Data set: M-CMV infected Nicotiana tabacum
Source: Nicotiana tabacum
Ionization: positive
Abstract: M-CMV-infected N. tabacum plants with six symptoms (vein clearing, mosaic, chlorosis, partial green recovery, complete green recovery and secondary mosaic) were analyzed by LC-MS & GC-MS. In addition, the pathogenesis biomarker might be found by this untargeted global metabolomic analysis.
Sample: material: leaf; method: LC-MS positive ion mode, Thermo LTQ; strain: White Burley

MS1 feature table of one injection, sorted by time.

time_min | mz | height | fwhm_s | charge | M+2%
5.16 | 645.5 | 8.1e5 | 2 | 1 | 7
5.17 | 340.3 | 7.5e4 | 2 | - | -
5.19 | 305.3 | 1.9e5 | 2 | 1 | -
5.19 | 345.4 | 2.2e5 | 2 | - | -
5.19 | 287.3 | 1.9e5 | 2 | 1 | -
5.20 | 294.3 | 6.2e4 | 2 | - | -
5.21 | 687.5 | 2.3e5 | 2 | 1 | 8
5.21 | 244.1 | 1.1e5 | 3 | - | -
5.21 | 682.3 | 8.0e4 | 3 | - | -
5.21 | 195.1 | 5.7e4 | 4 | - | -
5.21 | 370.2 | 1.6e5 | 3 | 1 | -
5.21 | 407.5 | 8.1e4 | 3 | 1 | -
5.21 | 263.3 | 7.2e4 | 2 | 1 | 26
5.23 | 654.2 | 1.2e6 | 2 | 1 | 9
5.23 | 659.5 | 1.1e6 | 2 | 1 | 11
5.23 | 374.1 | 5.7e4 | 2 | - | -
5.23 | 95.6 | 7.2e4 | 11 | - | -
5.23 | 727.1 | 6.9e4 | 2 | 1 | -
5.24 | 646.5 | 1.6e5 | 2 | - | -
5.24 | 377.3 | 1.0e5 | 2 | - | -
5.24 | 378.2 | 6.7e4 | 3 | - | -
5.25 | 324.5 | 5.8e6 | 2 | 1 | 3
5.25 | 323.5 | 1.2e6 | 2 | - | -
5.25 | 346.4 | 6.4e5 | 2 | 1 | 4
5.25 | 647.4 | 3.5e5 | 1 | 1 | 12
5.25 | 669.4 | 1.7e5 | 1 | 1 | -
5.25 | 322.5 | 1.4e5 | 2 | - | -
5.25 | 668.4 | 9.9e4 | 2 | - | -
5.25 | 645.5 | 5.7e4 | 2 | - | -
5.25 | 296.2 | 1.2e5 | 2 | 1 | -
5.26 | 235.3 | 1.2e5 | 1 | 1 | -
5.27 | 340.2 | 6.2e5 | 2 | 1 | 4
5.27 | 701.5 | 2.3e5 | 2 | 1 | 13
5.27 | 696.4 | 9.9e4 | 2 | 1 | 25
5.27 | 306.1 | 5.8e4 | 2 | - | -
5.27 | 345.5 | 3.1e5 | 3 | - | -
5.27 | 671.6 | 1.4e5 | 2 | 1 | 20
5.27 | 666.3 | 9.1e4 | 1 | 1 | 23
5.27 | 672.6 | 5.8e4 | 3 | 1 | -
5.28 | 249.3 | 1.1e5 | 2 | 1 | -
5.29 | 338.5 | 5.5e5 | 3 | 1 | -
5.29 | 86.8 | 2.1e5 | 32 | - | -
5.29 | 384.2 | 8.6e4 | 3 | - | -
5.29 | 675.4 | 7.2e4 | 3 | 1 | 18
5.29 | 360.3 | 4.3e5 | 2 | 1 | 5
5.29 | 365.3 | 1.9e5 | 2 | 1 | 13
5.29 | 359.6 | 8.3e4 | 2 | - | -
5.31 | 255.4 | 1.5e6 | 2 | 1 | 2
5.31 | 277.3 | 1.0e5 | 2 | - | -
5.32 | 573.7 | 1.3e5 | 2 | 1 | 6
5.32 | 555.3 | 1.3e5 | 2 | - | -
5.32 | 572.9 | 8.9e4 | 3 | - | -
5.32 | 296.0 | 8.3e4 | 3 | - | -
5.33 | 279.1 | 3.3e6 | 3 | 1 | 2
5.33 | 301.3 | 6.7e5 | 3 | 1 | -
5.33 | 579.0 | 5.9e5 | 3 | 1 | 9
5.33 | 509.5 | 3.0e5 | 2 | 1 | 6
5.33 | 504.3 | 1.7e5 | 2 | 1 | -
5.34 | 271.3 | 1.3e5 | 2 | - | -
5.34 | 289.3 | 1.2e5 | 2 | - | -
5.36 | 399.4 | 1.5e5 | 1 | 1 | 6
5.36 | 421.4 | 5.7e4 | 1 | 1 | -
5.39 | 288.4 | 8.2e4 | 2 | - | -
5.39 | 699.6 | 6.5e5 | 2 | 1 | 12
5.39 | 694.3 | 3.2e5 | 2 | 1 | 13
5.39 | 310.2 | 7.0e4 | 2 | 1 | -
5.39 | 767.3 | 5.5e4 | 2 | 1 | -
5.40 | 295.3 | 5.4e4 | 3 | - | -
5.41 | 289.3 | 2.3e6 | 2 | 1 | 5
5.41 | 329.4 | 1.4e6 | 2 | 1 | 3
5.41 | 635.2 | 6.6e5 | 2 | 1 | 8
5.41 | 559.5 | 2.0e5 | 2 | 1 | -
5.41 | 303.3 | 1.7e5 | 3 | - | -
5.41 | 577.5 | 6.7e4 | 2 | - | -
5.42 | 324.1 | 1.2e6 | 1 | 1 | 3
5.42 | 271.3 | 8.7e5 | 2 | 1 | 10
5.42 | 306.2 | 4.0e5 | 2 | 1 | -
5.42 | 634.8 | 2.6e5 | 2 | - | -
5.42 | 397.1 | 6.9e4 | 2 | 1 | -
5.43 | 323.5 | 1.0e5 | 3 | - | -
5.43 | 304.1 | 8.0e5 | 2 | 1 | -
5.43 | 309.3 | 1.1e5 | 2 | - | -
5.45 | 537.6 | 1.7e5 | 3 | 1 | -
5.45 | 532.3 | 1.2e5 | 2 | 1 | -
5.46 | 937.8 | 1.6e6 | 3 | 1 | 17
5.46 | 932.5 | 4.6e5 | 5 | 1 | 19
5.46 | 268.2 | 6.3e4 | 2 | - | -
5.47 | 648.5 | 1.0e5 | 10 | 1 | -
5.48 | 316.2 | 8.4e4 | 2 | - | -
5.48 | 299.2 | 7.1e4 | 2 | - | -
5.48 | 931.6 | 6.5e4 | 3 | - | -
5.48 | 329.4 | 7.5e5 | 2 | 1 | 4
5.48 | 635.3 | 6.1e5 | 1 | - | -
5.48 | 271.3 | 5.2e5 | 2 | 1 | -
5.49 | 289.3 | 1.5e6 | 2 | 1 | 3
5.49 | 306.2 | 4.6e5 | 2 | 1 | -
5.49 | 303.4 | 6.7e4 | 2 | - | -
5.49 | 637.3 | 6.6e4 | 1 | - | -
5.49 | 634.7 | 6.3e4 | 4 | - | -
5.50 | 799.8 | 6.5e5 | 3 | 1 | 16
